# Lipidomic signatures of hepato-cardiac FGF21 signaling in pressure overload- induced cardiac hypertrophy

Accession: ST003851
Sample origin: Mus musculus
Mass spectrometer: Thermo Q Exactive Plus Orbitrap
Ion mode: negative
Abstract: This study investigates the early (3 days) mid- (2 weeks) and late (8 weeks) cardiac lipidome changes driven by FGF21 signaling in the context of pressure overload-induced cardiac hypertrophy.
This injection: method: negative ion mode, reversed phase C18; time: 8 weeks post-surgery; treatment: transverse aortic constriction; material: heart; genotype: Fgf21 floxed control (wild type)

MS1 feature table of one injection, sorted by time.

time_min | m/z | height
10.02 | 222.999 | 7.4e4
10.03 | 183.916 | 1.6e5
10.03 | 841.617 | 8.8e4
10.03 | 826.578 | 7.5e4
10.05 | 335.857 | 2.3e5
10.05 | 171.884 | 1.4e5
10.05 | 782.563 | 6.7e4
10.05 | 908.631 | 6.6e4
10.06 | 242.823 | 3.5e5
10.06 | 334.856 | 3.1e5
10.06 | 819.575 | 9.5e4
10.06 | 850.562 | 7.9e4
10.06 | 376.836 | 7.7e4
10.06 | 259.901 | 7.2e4
10.08 | 814.598 | 2.8e5
10.08 | 353.025 | 6.9e4
10.10 | 338.858 | 2.0e5
10.10 | 304.866 | 1.2e5
10.10 | 215.845 | 7.8e4
10.11 | 840.613 | 1.3e5
10.11 | 371.015 | 8.1e4
10.11 | 220.984 | 6.8e4
10.14 | 942.487 | 1.6e5
10.14 | 893.485 | 1.1e5
10.14 | 247.824 | 1.1e5
10.14 | 212.997 | 8.3e4
10.15 | 201.879 | 1.0e5
10.15 | 447.028 | 8.2e4
10.15 | 860.544 | 8.1e4
10.15 | 307.002 | 7.3e4
10.15 | 301.866 | 6.7e4
10.15 | 245.816 | 6.3e4
10.15 | 399.010 | 5.9e4
10.15 | 515.052 | 5.9e4
10.16 | 333.857 | 3.3e5
10.16 | 178.858 | 2.0e5
10.16 | 207.878 | 1.5e5
10.16 | 205.877 | 1.3e5
10.16 | 940.487 | 1.3e5
10.16 | 210.848 | 1.1e5
10.16 | 204.878 | 1.1e5
10.16 | 176.858 | 9.7e4
10.16 | 437.023 | 7.8e4
10.17 | 941.485 | 2.7e5
10.17 | 866.629 | 9.0e4
10.17 | 241.825 | 7.7e4
10.17 | 203.877 | 7.5e4
10.17 | 533.043 | 6.4e4
10.17 | 315.008 | 6.3e4
10.17 | 577.032 | 6.0e4
10.19 | 892.481 | 1.7e5
10.19 | 238.932 | 7.2e4
10.19 | 557.025 | 6.2e4
10.22 | 868.481 | 8.2e4
10.23 | 330.858 | 2.8e5
10.23 | 730.540 | 1.8e5
10.23 | 399.027 | 7.2e4
10.23 | 302.865 | 6.9e4
10.23 | 747.554 | 6.1e4
10.23 | 183.855 | 5.9e4
10.23 | 429.037 | 5.8e4
10.23 | 515.015 | 5.8e4
10.24 | 917.485 | 1.0e5
10.24 | 206.878 | 7.3e4
10.24 | 209.880 | 5.8e4
10.30 | 746.551 | 1.1e5
10.30 | 337.856 | 5.9e4
10.31 | 243.953 | 8.5e4
10.31 | 171.019 | 8.0e4
10.33 | 850.471 | 1.9e5
10.33 | 898.476 | 9.1e4
10.34 | 178.858 | 1.4e5
10.37 | 746.615 | 1.6e5
10.37 | 818.533 | 8.4e4
10.38 | 899.475 | 2.5e5
10.39 | 559.041 | 6.3e4
10.39 | 495.029 | 6.0e4
10.41 | 730.620 | 1.0e5
10.41 | 840.622 | 9.8e4
10.41 | 726.646 | 8.2e4
10.44 | 1027.867 | 6.6e4
10.46 | 729.616 | 1.9e5
10.46 | 725.642 | 1.9e5
10.46 | 951.560 | 1.3e5
10.46 | 742.633 | 9.7e4
10.46 | 871.617 | 9.5e4
10.47 | 762.601 | 2.8e5
10.47 | 326.188 | 2.4e5
10.47 | 743.598 | 1.7e5
10.47 | 775.514 | 1.5e5
10.48 | 820.620 | 2.3e5
10.48 | 925.490 | 1.8e5
10.48 | 952.559 | 1.7e5
10.48 | 876.486 | 1.7e5
10.48 | 756.556 | 1.4e5
10.48 | 793.601 | 1.0e5
10.48 | 827.621 | 8.0e4
10.48 | 230.987 | 6.4e4
10.48 | 293.179 | 6.1e4
10.50 | 743.612 | 1.8e5
10.50 | 212.997 | 8.0e4
10.50 | 924.492 | 7.5e4
10.51 | 643.041 | 5.9e4
10.52 | 839.619 | 1.9e5
10.52 | 816.614 | 1.7e5
10.52 | 917.607 | 1.6e5
10.52 | 763.604 | 1.5e5
10.53 | 161.884 | 3.9e5
10.53 | 843.593 | 2.9e5
10.53 | 861.594 | 1.5e5
10.53 | 953.560 | 1.1e5
10.53 | 1142.848 | 1.0e5
10.53 | 231.005 | 7.0e4
10.53 | 962.680 | 6.9e4
10.54 | 802.578 | 7.3e4
10.58 | 788.561 | 2.6e5
10.58 | 702.546 | 1.1e5
10.58 | 196.878 | 5.9e4
10.60 | 807.576 | 1.1e5
10.60 | 293.179 | 7.1e4
10.63 | 334.856 | 1.7e5
10.63 | 215.845 | 6.6e4
10.64 | 330.858 | 1.3e5
10.65 | 243.824 | 3.0e5
10.65 | 245.824 | 1.7e5
10.65 | 198.903 | 1.7e5
10.65 | 338.858 | 1.1e5
10.65 | 332.856 | 9.5e4
10.65 | 182.918 | 7.5e4
10.65 | 205.877 | 6.0e4
10.67 | 240.825 | 2.9e5
10.67 | 336.856 | 2.5e5
10.67 | 248.826 | 1.8e5
10.67 | 333.857 | 1.6e5
10.67 | 198.864 | 1.2e5
10.67 | 335.857 | 1.1e5
10.67 | 200.850 | 6.9e4
10.67 | 349.817 | 6.0e4
10.68 | 245.895 | 3.8e5
10.68 | 199.850 | 3.1e5
10.68 | 244.823 | 3.0e5
10.68 | 242.823 | 1.9e5
10.68 | 183.916 | 1.4e5
10.68 | 227.907 | 1.0e5
10.68 | 247.824 | 6.3e4
10.68 | 247.892 | 6.1e4
10.69 | 217.878 | 1.3e5
10.69 | 226.909 | 9.5e4
10.69 | 823.583 | 8.9e4
10.69 | 794.573 | 8.4e4
10.69 | 171.884 | 6.6e4
10.69 | 161.912 | 6.4e4
10.70 | 804.578 | 7.8e4
10.71 | 909.644 | 6.1e4
10.72 | 359.846 | 8.6e4
10.73 | 820.578 | 8.8e4
10.73 | 358.849 | 6.3e4
10.82 | 844.593 | 1.3e5
10.82 | 401.043 | 6.0e4
10.83 | 753.564 | 2.0e5
10.83 | 473.283 | 1.8e5
10.83 | 193.926 | 1.0e5
10.83 | 219.004 | 6.2e4
10.83 | 417.017 | 6.0e4
10.83 | 483.045 | 5.8e4
10.84 | 729.554 | 1.1e5
10.84 | 279.172 | 1.0e5
10.84 | 894.625 | 7.0e4
10.84 | 321.018 | 6.0e4
10.84 | 1004.592 | 6.0e4
10.86 | 164.888 | 1.2e5
10.86 | 451.039 | 7.1e4
10.86 | 427.021 | 6.3e4
10.87 | 162.887 | 9.2e4
10.87 | 545.026 | 6.0e4
10.88 | 161.884 | 3.7e5
10.88 | 875.474 | 1.7e5
10.88 | 826.470 | 1.0e5
10.89 | 746.616 | 1.3e5
10.89 | 901.599 | 8.4e4
10.89 | 369.036 | 6.5e4
10.89 | 515.015 | 6.1e4
10.90 | 980.539 | 1.4e5
10.90 | 850.601 | 1.4e5
10.90 | 365.025 | 7.3e4
10.90 | 693.037 | 6.1e4
10.91 | 463.022 | 6.0e4
10.92 | 946.586 | 2.0e5
10.92 | 161.888 | 9.1e4
10.93 | 772.587 | 2.7e5
10.93 | 849.598 | 2.6e5
10.93 | 870.624 | 7.1e4
10.93 | 397.031 | 6.2e4
10.93 | 505.012 | 6.0e4
10.93 | 601.031 | 5.9e4
10.93 | 389.006 | 5.8e4
10.93 | 533.043 | 5.8e4
10.95 | 981.538 | 2.3e5
10.95 | 166.890 | 7.1e4
10.95 | 769.624 | 6.1e4
